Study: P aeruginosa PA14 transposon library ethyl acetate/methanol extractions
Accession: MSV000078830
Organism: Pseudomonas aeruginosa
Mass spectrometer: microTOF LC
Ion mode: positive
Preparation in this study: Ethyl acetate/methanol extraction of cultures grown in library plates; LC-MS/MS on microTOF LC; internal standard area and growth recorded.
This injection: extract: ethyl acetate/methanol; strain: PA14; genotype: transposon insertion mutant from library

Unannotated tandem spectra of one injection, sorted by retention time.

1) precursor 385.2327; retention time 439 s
102.012:297 103.018:27 118.974:31 160.996:568 161.991:66 165.979:28 221.224:28 233.088:33 273.119:999 274.123:77 275.114:52 288.211:38 324.327:25 338.343:26

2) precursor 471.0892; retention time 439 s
86.090:95 116.052:80 135.119:65 172.113:902 191.053:85 202.134:60 243.080:60 269.030:55 286.040:159 354.236:90 395.161:60 427.267:62 469.381:999 471.087:57

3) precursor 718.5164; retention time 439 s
109.102:142 123.115:184 239.244:116 247.245:112 265.249:219 282.279:100 286.174:114 308.295:235 313.283:109 575.504:286 576.506:189 577.518:999 578.522:440 579.519:163

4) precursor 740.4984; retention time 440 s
97.102:134 145.999:203 164.010:999 285.168:126 325.074:138 441.239:166 577.515:337 597.494:162 598.469:166 599.494:142 603.532:150 697.482:199 698.489:154 738.414:134

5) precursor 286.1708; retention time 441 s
146.058:251 147.068:177 159.065:116 162.051:63 172.076:65 174.051:79 175.061:940 176.068:101 186.053:999 187.055:160 188.070:162 200.075:73 201.080:59 202.086:102

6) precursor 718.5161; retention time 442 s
121.099:79 151.150:124 240.236:94 247.271:79 265.256:85 282.279:98 284.188:105 286.190:83 313.273:81 575.497:205 576.521:83 577.518:999 578.523:290 579.505:111

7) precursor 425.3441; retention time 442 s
123.121:79 149.135:64 169.097:98 213.071:89 286.277:86 391.254:70 393.295:76 394.277:92 402.313:113 407.296:150 408.276:86 423.324:999 425.350:608

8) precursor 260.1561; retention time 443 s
104.048:42 106.061:43 134.054:42 146.056:132 147.067:214 162.051:40 172.071:56 175.062:999 176.064:192 186.053:218 187.061:72 188.073:267 189.077:101 258.147:80

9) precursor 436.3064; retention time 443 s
119.087:193 324.187:176 351.225:170 378.250:114 380.261:999 382.259:131 405.270:108 406.266:102 420.288:324 421.295:221 427.853:159 434.342:102

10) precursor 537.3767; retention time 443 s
177.156:636 258.153:878 302.183:575 320.103:999 322.159:787 340.184:908 356.264:666 362.281:757 369.205:606 438.399:666 441.300:726 449.398:726 533.350:787 535.383:636

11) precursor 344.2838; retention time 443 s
175.066:231 207.947:142 230.148:298 247.190:164 254.276:149 273.195:172 287.225:179 314.254:336 325.164:157 328.262:999 329.273:925 330.274:559 341.349:149 342.245:612

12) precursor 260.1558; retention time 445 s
142.059:46 146.058:92 147.067:164 159.061:77 161.050:56 162.060:56 172.077:72 175.062:999 176.067:216 186.058:249 187.099:54 188.067:232 189.071:67 200.099:46

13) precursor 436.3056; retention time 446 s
81.067:277 172.111:333 174.123:289 217.193:289 252.055:211 288.199:211 365.236:233 380.256:999 420.293:211 421.298:244

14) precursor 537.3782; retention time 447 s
277.148:122 287.191:136 363.201:127 364.168:122 369.205:366 370.189:150 385.141:164 422.749:122 427.045:127 441.217:183 497.274:999 498.281:380 499.270:150 516.261:141

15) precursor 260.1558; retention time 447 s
104.048:62 105.051:51 146.056:235 147.064:195 159.063:254 172.073:142 174.955:85 175.060:999 176.058:102 186.052:166 187.097:59 188.068:134 200.099:64 258.150:142

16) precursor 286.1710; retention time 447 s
133.043:58 146.054:208 147.064:169 148.068:55 174.051:76 175.061:646 176.070:71 186.052:999 188.064:317 189.076:103 190.082:53 198.083:72 200.073:116 201.073:227

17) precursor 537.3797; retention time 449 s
143.009:14 249.297:8 271.205:6 294.167:8 329.080:8 363.176:6 369.200:45 441.215:7 459.202:7 476.393:6 497.261:17 498.298:6 499.682:6 537.387:999

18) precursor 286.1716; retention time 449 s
146.059:83 147.063:72 159.063:47 173.097:43 175.060:440 176.064:56 186.051:551 187.050:72 188.064:291 200.073:57 201.075:77 202.085:92 214.086:33 286.174:999

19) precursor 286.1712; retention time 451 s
146.057:117 147.068:127 156.070:76 172.068:76 174.053:94 175.059:913 176.062:84 186.053:999 187.056:271 188.070:271 189.074:154 198.084:88 200.070:115 202.087:82

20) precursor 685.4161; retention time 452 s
130.156:999 157.139:968 288.193:847 300.047:726 462.393:635 609.380:696

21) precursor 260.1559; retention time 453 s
117.072:69 146.056:199 147.067:162 159.065:216 162.060:64 172.069:96 175.061:999 176.066:223 188.068:174 201.083:81 202.079:79 203.086:69 243.099:91 258.146:187

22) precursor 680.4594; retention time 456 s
252.055:115 383.132:185 384.158:109 439.207:833 440.205:386 495.264:983 496.274:118 497.262:115 551.323:868 552.331:351 607.388:999 608.395:214 663.460:163 677.396:134

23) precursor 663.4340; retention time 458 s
251.049:77 327.078:94 329.084:64 383.140:272 439.197:501 440.206:219 495.259:712 496.270:298 551.326:999 552.329:304 553.313:99 607.396:221 608.402:176 661.426:141

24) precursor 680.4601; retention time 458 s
383.138:129 384.146:150 439.202:475 440.219:134 495.266:999 496.279:186 497.269:161 551.326:524 552.324:381 553.327:86 576.941:100 607.388:674 608.389:238 663.455:302

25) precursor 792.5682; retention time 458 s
129.101:665 129.995:32 130.159:999 131.164:304 134.105:71 136.110:34 363.423:43 495.267:73 607.396:43 675.456:45 685.497:35 788.877:37 789.593:52

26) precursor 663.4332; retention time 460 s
251.039:64 327.081:120 383.132:370 384.141:72 419.221:55 439.199:321 440.207:133 495.261:999 496.267:250 551.324:665 552.333:305 607.389:386 608.382:169 663.440:69

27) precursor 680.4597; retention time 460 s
363.163:50 383.137:170 384.153:67 439.198:283 440.199:134 495.261:999 496.265:158 551.325:542 552.329:108 553.321:91 607.391:508 608.384:287 663.456:205 664.467:73

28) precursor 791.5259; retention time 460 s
124.084:74 129.101:958 130.159:999 131.163:178 288.231:49 334.244:58 383.137:44 495.266:51 537.391:51 685.415:62 694.623:60 703.556:62 707.195:58 788.499:51

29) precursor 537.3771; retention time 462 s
172.110:999 467.397:575 497.366:606 535.485:606

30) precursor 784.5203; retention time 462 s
101.060:38 109.095:49 122.096:999 123.096:163 124.085:175 126.904:29 267.108:40 276.163:49 419.233:31 495.272:55 552.316:69 607.379:74 663.462:34 664.449:32

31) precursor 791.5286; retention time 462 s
73.041:60 123.092:63 129.099:999 130.073:60 130.157:556 131.164:103 148.116:60 258.142:58 286.178:58 287.084:69 334.233:103 455.852:76 551.328:65 709.501:65

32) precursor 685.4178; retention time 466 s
385.121:9 439.204:14 441.202:7 495.259:11 496.267:21 497.268:21 512.229:7 552.321:19 553.320:15 558.364:7 609.386:8 664.479:7 683.420:10 685.426:999

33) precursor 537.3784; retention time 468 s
117.016:38 172.864:42 247.210:63 436.279:35 467.191:33 493.360:36 494.350:27 513.835:67 535.410:28 537.385:999

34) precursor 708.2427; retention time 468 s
317.040:77 333.060:90 383.075:83 433.120:107 435.118:89 461.065:101 651.203:260 653.200:94 667.233:999 668.235:322 669.229:559 670.227:203 671.216:68 685.249:69

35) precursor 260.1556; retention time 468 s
146.058:872 147.072:728 158.060:347 170.059:262 175.064:999 176.071:389 186.054:229 188.068:364 202.087:229 235.090:229 242.135:212 258.155:483

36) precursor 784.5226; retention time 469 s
109.102:54 122.096:999 123.098:392 124.088:76 198.982:110 260.153:54 304.959:61 495.260:68 552.366:44 607.386:34 663.443:41 781.436:54

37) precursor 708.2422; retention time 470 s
299.021:103 317.049:123 385.084:103 415.111:131 417.112:101 433.109:162 461.078:95 607.396:115 651.218:146 667.241:999 668.244:411 669.232:514 670.241:214 685.258:150

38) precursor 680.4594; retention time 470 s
147.110:102 148.109:87 439.203:614 440.211:232 495.267:689 496.279:235 551.329:960 552.326:301 607.386:999 608.401:418 663.454:114 664.447:132 677.418:259 678.484:108

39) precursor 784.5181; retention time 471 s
122.095:999 123.099:133 124.087:120 136.106:40 197.969:32 356.290:39 439.203:51 453.789:45 459.360:35 551.314:50 608.391:47 663.458:59 685.428:37 687.456:37

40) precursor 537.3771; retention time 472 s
172.103:777 229.801:851 267.266:999 366.152:703 368.179:888 369.122:851 369.220:814 408.770:740

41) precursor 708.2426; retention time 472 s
223.048:111 299.024:272 317.030:186 319.035:154 383.084:267 399.108:116 433.126:136 495.260:159 651.212:242 667.236:999 668.245:559 669.240:758 670.245:239 685.242:118

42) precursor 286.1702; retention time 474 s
133.045:87 146.053:118 147.064:134 162.061:118 172.078:94 174.048:90 175.064:641 176.064:102 186.051:999 188.069:322 189.084:98 200.068:142 284.200:185 284.339:161

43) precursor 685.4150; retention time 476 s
133.045:297 309.127:546 394.008:468 437.228:343 439.203:421 440.219:297 496.266:999 497.272:515 552.321:734 553.339:937 607.367:437 634.084:328 647.947:468 681.558:328

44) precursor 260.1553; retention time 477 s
130.055:143 133.053:128 146.056:164 147.067:461 148.071:225 159.063:123 172.086:118 175.064:999 176.064:108 184.078:113 186.053:138 188.067:364 258.151:159

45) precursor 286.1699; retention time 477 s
132.077:86 147.064:83 159.067:83 175.062:999 176.064:86 186.051:697 187.061:70 188.074:229 189.080:166 200.079:103 201.098:76 202.086:149 225.033:86

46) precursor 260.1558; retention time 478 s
130.062:62 146.060:106 147.066:162 148.071:118 159.067:141 160.066:71 162.052:79 173.083:76 174.048:91 175.062:999 176.064:150 180.087:76 186.054:376 188.071:241

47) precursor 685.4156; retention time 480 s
123.114:999 226.949:699 317.919:524 371.170:475 430.087:599 439.203:575 497.269:500 552.337:974 608.380:575 660.583:799

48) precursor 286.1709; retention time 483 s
146.053:94 147.068:211 159.069:159 175.062:999 176.074:243 186.058:814 187.063:159 188.071:315 189.082:178 190.068:195 200.076:113 201.084:94 215.095:94 228.133:110

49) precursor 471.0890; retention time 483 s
116.047:240 130.070:135 172.114:999 175.076:101 210.197:156 270.014:122 286.040:139 288.168:84 305.206:84 350.086:84 369.330:97 467.800:118 468.366:245 469.385:169

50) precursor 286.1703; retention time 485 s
146.056:307 147.074:156 148.075:76 158.054:83 159.068:80 175.063:771 176.064:356 186.056:999 187.053:207 188.071:239 200.073:131 202.088:197 214.081:86 284.202:118

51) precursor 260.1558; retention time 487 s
110.077:60 118.068:52 146.059:114 147.065:179 148.071:51 172.075:87 175.060:999 176.060:52 186.055:228 188.074:154 189.076:94 190.085:72 211.113:56 258.152:69

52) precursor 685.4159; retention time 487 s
166.086:999 288.179:878 324.902:848 328.080:908 370.274:666 380.413:575 383.789:757 474.983:575 489.118:605 496.263:817 501.060:726 553.337:787 629.455:636 641.425:636

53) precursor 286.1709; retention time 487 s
146.059:68 147.068:57 158.069:127 174.055:129 175.063:642 176.070:118 177.068:87 186.056:999 187.060:127 188.071:158 189.072:65 202.084:70 282.151:76 284.343:57

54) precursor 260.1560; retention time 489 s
133.104:55 146.059:357 147.063:431 159.068:115 171.068:85 175.062:999 176.078:158 186.066:90 187.092:79 188.071:674 189.076:120 200.111:85 201.075:63 258.149:126

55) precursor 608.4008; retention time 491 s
129.112:558 157.101:999 222.193:588 290.162:881 296.330:793 325.212:705 355.068:734 371.170:734 433.345:646 525.434:617 605.475:646 606.160:676

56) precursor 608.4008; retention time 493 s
175.051:541 221.139:583 230.942:500 303.028:437 397.725:520 420.923:728 475.317:500 476.317:999 562.385:603 595.090:437 605.209:395 605.409:500 605.592:416 606.396:708

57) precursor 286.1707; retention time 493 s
146.061:217 147.063:192 162.054:122 174.055:200 175.063:572 176.068:187 186.054:999 186.151:92 187.058:172 188.072:322 189.076:255 201.079:122 202.087:142 216.106:130

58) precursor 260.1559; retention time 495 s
119.067:51 146.059:217 147.068:454 148.068:60 159.072:136 163.052:64 173.075:62 175.061:999 176.068:124 186.061:143 187.054:87 188.069:185 189.074:58 258.150:55

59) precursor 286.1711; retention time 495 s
129.069:94 146.061:160 147.068:257 158.053:126 160.076:140 162.053:97 174.060:97 175.065:999 176.064:137 184.070:88 186.053:765 187.057:257 188.074:374 202.089:148

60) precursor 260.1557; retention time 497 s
107.954:72 146.059:152 147.076:78 148.068:87 159.063:143 162.057:63 172.070:60 175.061:999 176.063:170 184.070:60 189.077:60 204.881:74 213.798:67 258.152:107

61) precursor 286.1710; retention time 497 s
146.062:337 147.066:97 174.057:90 175.064:999 176.073:62 186.055:609 187.062:79 188.072:291 199.056:82 200.070:157 201.074:64 216.782:66 242.147:66 284.340:101

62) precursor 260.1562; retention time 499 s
119.074:60 144.065:56 146.059:211 147.069:239 148.063:67 159.072:76 161.048:63 175.062:999 176.063:84 186.068:89 187.050:102 188.072:194 189.075:121 258.146:164

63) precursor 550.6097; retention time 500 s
95.090:999 167.172:632 259.118:632 507.349:732 511.385:433 547.386:799 548.551:666

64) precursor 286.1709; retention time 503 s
146.059:141 147.066:85 175.063:626 176.064:82 185.074:76 186.055:999 187.062:85 188.072:122 189.072:107 198.086:112 200.068:128 201.072:95 202.089:105 214.091:71

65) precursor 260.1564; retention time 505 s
107.075:115 133.045:102 134.092:96 146.060:506 147.077:255 159.067:223 172.072:169 175.063:999 176.063:213 186.091:96 187.057:134 188.073:312 197.082:102 214.115:102

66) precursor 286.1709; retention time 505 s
146.059:298 147.022:72 147.071:110 159.067:124 174.054:99 175.062:540 176.066:157 186.057:999 187.056:393 188.070:350 189.076:149 200.076:147 202.087:77 230.130:93

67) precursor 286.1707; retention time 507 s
131.082:96 146.058:237 147.065:271 159.065:210 175.063:999 177.072:101 186.056:772 187.064:150 188.069:360 189.074:160 200.072:237 202.091:175 269.104:121 284.329:205

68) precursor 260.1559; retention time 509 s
121.085:68 130.062:59 144.080:57 146.076:66 147.063:142 148.071:50 155.062:64 159.067:118 175.065:999 176.069:167 188.070:333 199.104:61 200.100:90 202.092:77

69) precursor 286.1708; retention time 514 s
146.045:176 147.071:120 174.048:151 175.062:522 176.068:105 180.087:95 186.052:884 187.056:151 188.070:999 198.092:221 201.075:141 284.199:95 284.328:231

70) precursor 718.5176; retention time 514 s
123.121:51 165.126:64 217.081:66 240.246:71 247.242:108 248.255:98 282.288:98 283.265:56 313.265:86 314.281:73 498.280:64 575.484:91 577.522:999 578.519:257

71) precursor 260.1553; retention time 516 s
105.053:187 131.075:226 133.980:180 146.063:297 147.064:359 159.064:203 160.078:234 172.086:172 175.065:999 176.064:250 186.053:500 188.072:398 213.127:211 258.154:203
